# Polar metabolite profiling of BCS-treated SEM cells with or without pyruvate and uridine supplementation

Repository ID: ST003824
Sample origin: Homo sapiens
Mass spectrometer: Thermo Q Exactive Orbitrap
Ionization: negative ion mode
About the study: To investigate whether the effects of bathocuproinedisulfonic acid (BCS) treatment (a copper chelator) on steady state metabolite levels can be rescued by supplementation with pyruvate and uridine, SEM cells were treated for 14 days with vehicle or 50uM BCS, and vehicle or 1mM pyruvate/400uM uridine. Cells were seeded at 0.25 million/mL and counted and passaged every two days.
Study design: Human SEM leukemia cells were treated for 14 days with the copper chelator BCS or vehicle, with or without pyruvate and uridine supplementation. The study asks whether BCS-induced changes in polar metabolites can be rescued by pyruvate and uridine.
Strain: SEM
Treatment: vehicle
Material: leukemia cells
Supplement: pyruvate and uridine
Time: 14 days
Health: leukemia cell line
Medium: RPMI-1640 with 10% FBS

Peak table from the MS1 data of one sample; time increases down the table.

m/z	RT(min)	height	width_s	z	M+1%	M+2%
259.955	4.66	7.7e5	9	-	-	-
167.988	4.67	1.3e6	6	-	-	-
228.008	4.67	1.2e6	23	-	-	-
207.982	4.69	1.5e6	22	-	-	-
263.973	4.69	7.5e5	13	-	-	-
234.969	4.71	1.6e6	25	-	-	-
399.963	4.71	7.7e5	6	-	-	-
205.974	4.74	1.5e6	13	-	-	-
246.985	4.74	1.2e6	13	-	-	-
259.949	4.76	5.7e5	10	-	-	-
173.006	4.76	9.3e5	7	-	-	-
142.963	4.79	1.2e6	10	-	-	-
175.982	4.79	1.1e6	6	-	-	-
229.998	4.81	1.3e6	4	-	-	-
176.984	4.81	1.1e6	6	-	-	-
98.994	4.81	6.3e5	7	-	-	-
76.748	4.84	8.6e5	10	-	-	-
154.996	4.86	1.6e6	9	-	-	-
586.992	4.88	9.4e5	6	-	-	-
257.921	4.89	8.5e5	9	-	-	-
258.873	4.89	6.3e5	6	-	-	-
399.960	4.91	8.1e5	4	-	-	-
189.979	4.93	1.1e6	6	-	-	-
154.993	4.93	1.1e6	7	-	-	-
307.014	5.00	1.1e6	10	-	-	-
108.003	5.01	1.4e6	20	-	-	-
167.005	5.01	1.4e6	9	-	-	-
258.025	5.03	1.3e6	12	-	-	-
586.992	5.05	1.2e6	10	-	-	-
246.985	5.06	1.1e6	10	-	-	-
155.988	5.08	9.9e5	9	-	-	-
173.006	5.10	1.5e6	6	-	-	-
353.974	5.10	1.3e6	5	-	-	-
76.748	5.13	7.7e5	6	-	-	-
197.480	5.15	1.5e6	10	-	-	-
263.973	5.15	6.9e5	10	-	-	-
306.842	5.18	9.0e5	6	-	-	-
234.969	5.20	1.6e6	15	-	-	-
78.905	5.20	1.3e6	56	-	-	-
206.990	5.23	1.3e6	9	-	-	-
88.218	5.23	1.2e6	7	-	-	-
260.013	5.27	8.8e5	6	-	-	-
261.220	5.27	7.8e5	7	-	-	-
262.982	5.28	1.3e6	6	-	-	-
112.987	5.30	1.5e6	16	-	-	-
306.842	5.30	1.3e6	12	-	-	-
244.007	5.32	8.6e5	6	-	-	-
233.976	5.35	1.1e6	7	-	-	-
307.128	5.35	9.7e5	15	-	-	-
111.994	5.37	1.6e6	23	-	-	-
198.986	5.40	1.2e6	10	-	-	-
395.757	5.44	9.5e5	4	-	-	-
257.937	5.45	1.4e6	7	-	-	-
352.980	5.47	1.4e6	9	-	-	-
260.969	5.47	1.2e6	7	-	-	-
246.985	5.47	9.9e5	4	-	-	-
207.982	5.49	1.4e6	7	-	-	-
261.989	5.49	1.4e6	9	-	-	-
394.741	5.51	1.3e6	9	-	-	-
273.961	5.51	7.1e5	15	-	-	-
241.973	5.52	1.3e6	10	-	-	-
305.978	5.54	1.6e6	7	-	-	-
140.990	5.59	1.2e6	6	-	-	-
243.988	5.61	1.0e6	69	-	-	-
306.841	5.62	1.0e6	9	-	-	-
189.991	5.64	1.5e6	10	-	-	-
228.008	5.64	1.2e6	6	-	-	-
246.985	5.64	9.2e5	7	-	-	-
350.953	5.66	8.1e5	7	-	-	-
303.959	5.66	7.9e5	6	-	-	-
134.007	5.67	1.6e6	7	-	-	-
112.987	5.67	1.4e6	6	-	-	-
214.995	5.67	1.4e6	7	-	-	-
307.127	5.67	1.1e6	6	-	-	-
244.007	5.67	7.5e5	8	-	-	-
396.175	5.69	1.1e6	5	-	-	-
260.093	5.69	7.6e5	6	-	-	-
196.040	5.69	6.9e5	7	-	-	-
273.961	5.71	6.0e5	7	-	-	-
168.045	5.71	1.1e6	7	-	-	-
258.099	5.73	1.4e6	6	-	-	-
350.008	5.74	9.0e5	3	-	-	-
382.964	5.74	7.6e5	5	-	-	-
294.993	5.76	7.4e5	3	-	-	-
584.975	5.76	5.5e5	4	-	-	-
379.978	5.79	1.4e6	10	-	-	-
297.047	5.79	5.0e5	12	-	-	-
378.970	5.79	4.2e5	6	-	-	-
406.992	5.79	3.9e5	3	-	-	-
288.917	5.79	3.5e5	21	-	-	-
369.003	5.79	2.3e5	6	-	-	-
299.034	5.79	1.6e5	4	-	-	-
283.264	5.81	1.3e6	74	-	-	-
273.999	5.81	1.1e6	25	-	-	-
178.992	5.81	9.1e5	13	-	-	-
182.999	5.81	8.1e5	16	-	-	-
395.171	5.81	7.7e5	8	-	-	-
125.047	5.81	6.8e5	7	-	-	-
248.973	5.81	4.9e5	18	-	-	-
258.092	5.81	4.7e5	5	-	-	-
93.034	5.81	4.2e5	12	-	-	-
90.028	5.81	3.3e5	9	-	-	-
348.996	5.81	2.8e5	12	-	-	-
278.011	5.81	2.0e5	4	-	-	-
242.176	5.81	2.0e5	4	-	-	-
75.009	5.84	7.8e5	18	-	-	-
286.919	5.84	5.9e5	64	-	-	-
293.175	5.84	4.3e5	85	-	-	-
237.124	5.84	2.5e5	8	-	-	-
587.995	5.86	7.6e5	24	-	-	-
152.985	5.86	4.8e5	6	-	-	-
220.179	5.86	4.7e5	6	-	-	-
257.959	5.86	4.0e5	6	-	-	-
169.000	5.86	2.9e5	15	-	-	-
233.154	5.86	2.6e5	9	-	-	-
239.059	5.86	2.2e5	12	-	-	-
275.995	5.86	1.5e5	10	-	-	-
249.149	5.86	1.5e5	14	-	-	-
157.087	5.86	1.2e5	6	-	-	-
87.045	5.89	4.0e5	73	-	-	-
761.970	5.89	3.2e5	35	-	-	-
114.019	5.89	2.8e5	21	-	-	-
291.975	5.89	1.1e5	8	-	-	-
595.991	5.90	3.5e5	10	-	-	-
71.014	5.91	7.8e5	9	-	-	-
199.991	5.91	3.1e5	10	-	-	-
101.061	5.91	3.0e5	9	-	-	-
103.040	5.91	2.5e5	6	-	-	-
371.065	5.91	1.6e5	4	-	-	-
245.039	5.91	1.5e5	8	-	-	-
367.006	5.93	1.6e6	66	1	18	-
87.009	5.93	1.4e6	9	-	-	-
183.987	5.93	3.9e5	15	-	-	-
123.009	5.93	2.7e5	9	-	-	-
158.127	5.93	1.2e5	32	-	-	-
233.981	5.96	1.4e6	3	1	9	-
227.005	5.96	1.3e6	3	-	-	-
408.046	5.96	1.2e6	24	-	-	-
242.982	5.96	1.2e6	3	-	-	-
174.984	5.96	9.6e5	6	-	-	-
245.981	5.96	9.2e5	3	-	-	-
427.054	5.96	8.8e5	3	-	-	-
244.973	5.96	8.0e5	4	-	-	-
277.995	5.96	7.4e5	3	-	-	-
425.003	5.96	7.0e5	3	-	-	-
599.019	5.96	6.6e5	3	-	-	-
390.048	5.96	6.5e5	41	-	-	-
423.058	5.96	6.3e5	4	-	-	-
184.961	5.96	5.7e5	4	-	-	-
416.946	5.96	5.0e5	16	-	-	-
407.028	5.96	4.8e5	3	-	-	-
106.996	5.96	4.2e5	7	-	-	-
325.184	5.96	3.4e5	37	-	-	-
353.007	5.96	3.3e5	67	-	-	-
428.933	5.96	3.0e5	3	-	-	-
411.047	5.96	2.9e5	3	-	-	-
210.983	5.96	2.7e5	29	-	-	-
278.983	5.96	2.6e5	6	-	-	-
94.996	5.96	2.3e5	12	-	-	-
222.982	5.96	2.1e5	11	-	-	-
86.033	5.96	2.0e5	9	-	-	-
263.040	5.96	2.0e5	12	-	-	-
405.048	5.96	1.9e5	15	-	-	-
400.032	5.96	1.9e5	21	-	-	-
389.052	5.96	1.8e5	24	-	-	-
382.981	5.96	1.8e5	7	-	-	-
153.946	5.96	1.7e5	4	-	-	-
608.974	5.96	1.4e5	25	-	-	-
185.987	5.96	1.1e5	7	-	-	-
372.956	5.96	1.1e5	7	-	-	-
581.003	5.96	1.1e5	7	-	-	-
392.036	5.98	1.5e6	32	-	-	-
366.039	5.98	3.5e5	14	-	-	-
311.169	5.98	3.0e5	31	-	-	-
218.030	5.98	2.6e5	13	-	-	-
415.010	5.98	2.1e5	19	-	-	-
128.980	5.98	1.8e5	7	-	-	-
374.025	5.98	1.3e5	21	-	-	-
171.066	5.98	1.2e5	9	-	-	-
384.098	5.98	1.2e5	16	-	-	-
259.008	5.98	8.6e4	12	-	-	-
372.025	6.00	1.8e5	25	-	-	-
127.004	6.01	6.1e5	24	-	-	-
144.030	6.01	5.0e5	24	-	-	-
129.024	6.01	3.4e5	6	-	-	-
381.031	6.01	2.6e5	21	-	-	-
223.028	6.01	2.4e5	4	-	-	-
369.008	6.01	2.1e5	17	-	-	-
131.091	6.01	2.1e5	19	-	-	-
469.009	6.01	1.5e5	29	-	-	-
141.019	6.01	1.5e5	6	-	-	-
291.007	6.01	1.0e5	10	-	-	-
626.954	6.01	9.6e4	10	-	-	-
538.012	6.03	7.0e5	27	-	-	-
101.024	6.03	1.6e6	28	-	-	-
226.996	6.03	1.3e6	22	-	-	-
115.003	6.03	9.6e5	24	-	-	-
373.022	6.03	7.6e5	28	-	-	-
205.035	6.03	4.0e5	24	-	-	-
381.078	6.03	3.3e5	16	-	-	-
573.031	6.03	2.7e5	27	-	-	-
418.043	6.03	2.7e5	16	-	-	-
422.003	6.03	2.6e5	24	-	-	-
564.021	6.03	2.0e5	24	-	-	-
176.028	6.03	1.8e5	16	-	-	-
84.009	6.03	1.8e5	24	-	-	-
435.958	6.03	1.4e5	14	-	-	-
503.196	6.03	1.1e5	16	-	-	-
517.211	6.03	1.0e5	10	-	-	-
351.959	6.03	1.0e5	22	-	-	-
228.993	6.05	4.2e5	17	-	-	-
365.055	6.05	3.9e5	16	1	20	-
251.017	6.05	6.6e4	4	-	-	-
71.014	6.06	1.4e6	4	-	-	-
208.986	6.06	8.6e5	28	-	-	-
287.004	6.06	3.7e5	10	-	-	-
509.033	6.06	2.7e5	21	-	-	-
235.034	6.06	2.6e5	6	-	-	-
161.009	6.06	2.3e5	38	-	-	-
382.063	6.06	2.3e5	22	-	-	-
151.040	6.06	2.2e5	32	-	-	-
103.023	6.06	2.0e5	10	-	-	-
200.020	6.06	1.9e5	21	-	-	-
152.035	6.06	1.8e5	12	-	-	-
154.994	6.06	1.5e5	10	-	-	-
366.056	6.06	1.2e5	9	-	-	-
84.993	6.06	1.0e5	7	-	-	-
487.020	6.06	9.5e4	7	-	-	-
281.051	6.06	8.8e4	13	-	-	-
275.039	6.08	2.6e5	16	-	-	-
363.030	6.08	1.3e5	10	-	-	-
124.988	6.08	7.8e5	22	-	-	-
321.046	6.08	3.9e5	24	1	24	-
153.991	6.08	2.6e5	6	-	-	-
112.004	6.08	1.5e5	21	-	-	-
294.179	6.08	1.1e5	21	-	-	-
426.056	6.08	1.0e5	18	-	-	-
403.993	6.08	1.0e5	7	-	-	-
428.058	6.08	1.0e5	4	-	-	-
265.148	6.08	9.4e4	15	-	-	-
355.012	6.08	7.1e4	7	-	-	-
401.057	6.10	9.2e5	25	-	-	-
539.011	6.10	2.9e5	15	-	-	-
339.200	6.10	1.5e5	14	-	-	-
558.024	6.10	1.1e5	27	-	-	-
135.030	6.11	1.6e6	79	-	-	-
112.012	6.11	6.1e5	25	-	-	-
189.004	6.11	5.2e5	32	-	-	-
118.014	6.11	4.7e5	27	-	-	-
86.033	6.11	3.6e5	12	-	-	-
72.993	6.11	3.1e5	28	-	-	-
100.004	6.11	2.3e5	28	-	-	-
84.332	6.11	2.2e5	21	-	-	-
173.001	6.11	1.9e5	12	-	-	-
103.003	6.11	1.8e5	24	-	-	-
346.042	6.11	1.7e5	15	-	-	-
583.061	6.11	1.7e5	18	-	-	-
303.035	6.11	1.4e5	16	-	-	-
200.010	6.11	1.4e5	6	-	-	-
385.051	6.11	1.3e5	21	-	-	-
156.030	6.11	1.2e5	15	-	-	-
95.980	6.11	8.4e4	6	-	-	-
387.018	6.11	8.3e4	12	-	-	-
313.004	6.11	8.1e4	4	-	-	-
117.019	6.13	7.7e5	40	-	-	-
393.037	6.13	4.4e5	29	-	-	-
219.014	6.13	4.3e5	31	-	-	-
229.976	6.13	3.4e5	22	-	-	-
349.030	6.13	3.2e5	15	-	-	-
527.042	6.13	2.8e5	24	1	26	-
419.068	6.13	2.5e5	17	-	-	-
119.035	6.13	1.7e5	24	-	-	-
185.155	6.13	1.6e5	6	-	-	-
565.051	6.13	1.6e5	12	-	-	-
126.020	6.13	1.4e5	7	-	-	-
133.014	6.13	1.4e5	6	-	-	-
170.009	6.13	1.3e5	7	-	-	-
149.034	6.13	1.3e5	9	-	-	-
80.779	6.13	1.2e5	9	-	-	-
427.940	6.13	1.0e5	9	-	-	-
115.076	6.16	7.7e5	61	-	-	-
73.029	6.16	4.2e5	21	-	-	-
101.061	6.16	3.1e5	73	-	-	-
88.988	6.16	2.6e5	22	-	-	-
212.002	6.16	2.1e5	79	-	-	-
116.035	6.16	1.9e5	18	-	-	-
93.034	6.16	1.6e5	7	-	-	-
229.958	6.16	8.8e4	4	-	-	-
384.050	6.17	4.5e5	26	-	-	-
395.035	6.17	1.5e5	6	-	-	-
557.023	6.18	5.0e5	31	-	-	-
599.019	6.18	4.5e5	6	-	-	-
154.014	6.18	4.0e5	63	-	-	-
425.003	6.18	2.5e5	4	-	-	-
171.103	6.18	2.4e5	130	-	-	-
213.981	6.18	1.8e5	61	-	-	-
277.943	6.18	1.3e5	6	-	-	-
241.217	6.18	1.2e5	7	-	-	-
248.002	6.18	9.2e4	22	-	-	-
84.017	6.18	8.3e4	9	-	-	-
406.032	6.18	7.5e4	4	-	-	-
574.035	6.18	6.9e4	4	-	-	-
156.996	6.18	6.5e4	6	-	-	-
410.046	6.20	4.9e5	35	-	-	-
278.012	6.20	2.0e5	37	-	-	-
356.999	6.20	7.5e4	9	-	-	-
394.992	6.20	7.3e5	10	-	-	-
793.940	6.20	5.1e5	4	-	-	-
395.171	6.20	3.8e5	4	-	-	-
780.952	6.20	3.1e5	49	-	-	-
226.012	6.20	3.0e5	20	-	-	-
231.989	6.20	2.8e5	5	-	-	-
233.981	6.20	2.8e5	4	-	-	-
168.984	6.20	2.7e5	6	-	-	-
394.749	6.20	2.6e5	3	-	-	-
232.973	6.20	2.3e5	4	-	-	-
242.982	6.20	2.0e5	8	-	-	-
213.992	6.20	1.9e5	6	-	-	-
214.009	6.20	1.9e5	7	-	-	-
245.981	6.20	1.8e5	4	-	-	-
166.014	6.20	1.7e5	101	-	-	-
154.984	6.20	1.5e5	10	-	-	-
402.060	6.20	1.4e5	26	-	-	-
128.981	6.20	1.2e5	15	-	-	-
326.188	6.20	9.7e4	15	-	-	-
385.978	6.20	8.9e4	7	-	-	-
96.970	6.20	8.7e4	7	-	-	-
363.174	6.20	8.7e4	7	-	-	-
249.150	6.20	7.6e4	12	-	-	-
275.133	6.20	7.6e4	7	-	-	-
191.090	6.20	7.4e4	9	-	-	-
410.959	6.20	7.2e4	11	-	-	-
459.905	6.20	6.9e4	9	-	-	-
428.935	6.20	6.5e4	6	-	-	-
187.022	6.23	3.1e5	49	-	-	-
275.043	6.23	1.2e5	40	-	-	-
287.922	6.23	1.0e5	7	-	-	-
233.014	6.23	8.5e4	12	-	-	-
247.025	6.23	8.2e4	9	-	-	-
396.970	6.25	8.7e5	7	-	-	-
458.902	6.25	2.6e5	81	-	-	-
362.969	6.25	2.6e5	39	-	-	-
80.780	6.25	2.0e5	7	-	-	-
145.051	6.25	1.3e5	15	-	-	-
157.050	6.25	8.2e4	6	-	-	-
290.040	6.25	7.6e4	13	-	-	-
574.035	6.27	8.9e4	9	-	-	-
254.015	6.28	8.6e5	49	1	9	-
274.997	6.28	2.3e5	40	-	-	-
261.010	6.28	1.8e5	8	-	-	-
781.953	6.28	1.3e5	25	-	-	-
313.004	6.28	1.0e5	9	-	-	-
245.039	6.28	8.1e4	12	-	-	-
428.058	6.30	7.2e4	12	-	-	-
80.780	6.30	2.2e5	6	-	-	-
563.007	6.30	1.8e5	40	-	-	-
129.024	6.30	1.7e5	9	-	-	-
84.332	6.30	1.6e5	7	-	-	-
699.020	6.30	1.1e5	45	-	-	-
113.024	6.30	9.1e4	10	-	-	-
440.970	6.30	6.9e4	6	-	-	-
236.005	6.33	2.5e5	37	-	-	-
129.056	6.33	2.1e5	126	-	-	-
196.979	6.33	1.9e5	6	-	-	-
143.071	6.33	1.9e5	119	-	-	-
198.986	6.33	1.7e5	57	-	-	-
230.989	6.33	1.2e5	4	-	-	-
222.982	6.33	1.1e5	3	-	-	-
392.047	6.33	1.1e5	15	-	-	-
185.987	6.33	9.8e4	12	-	-	-
307.048	6.33	9.1e4	15	-	-	-
269.212	6.33	8.1e4	7	-	-	-
116.983	6.33	7.7e4	13	-	-	-
144.111	6.33	7.7e4	7	-	-	-
574.081	6.33	6.8e4	9	-	-	-
323.062	6.33	6.8e4	4	-	-	-
156.001	6.33	6.7e4	7	-	-	-
335.050	6.35	6.7e4	50	-	-	-
337.012	6.35	1.3e6	75	1	19	-
599.020	6.35	2.0e5	6	-	-	-
275.028	6.35	1.9e5	4	-	-	-
242.176	6.35	1.5e5	12	-	-	-
185.155	6.35	1.3e5	39	-	-	-
137.024	6.35	8.7e4	13	-	-	-
281.015	6.35	8.5e4	6	-	-	-
231.012	6.35	7.0e4	10	-	-	-
577.002	6.37	1.4e5	48	-	-	-
277.008	6.38	1.3e6	68	-	-	-
71.014	6.38	5.6e5	9	-	-	-
203.082	6.38	3.8e5	18	-	-	-
384.975	6.38	3.5e5	52	-	-	-
157.051	6.38	9.0e4	9	-	-	-
159.066	6.38	8.3e4	9	-	-	-
116.035	6.38	8.3e4	9	-	-	-
205.160	6.38	8.2e4	7	-	-	-
363.179	6.40	6.9e4	21	-	-	-
265.148	6.40	6.6e4	12	-	-	-
148.044	6.43	3.5e5	12	-	-	-
129.024	6.43	1.2e5	6	-	-	-
802.932	6.43	8.2e4	19	-	-	-
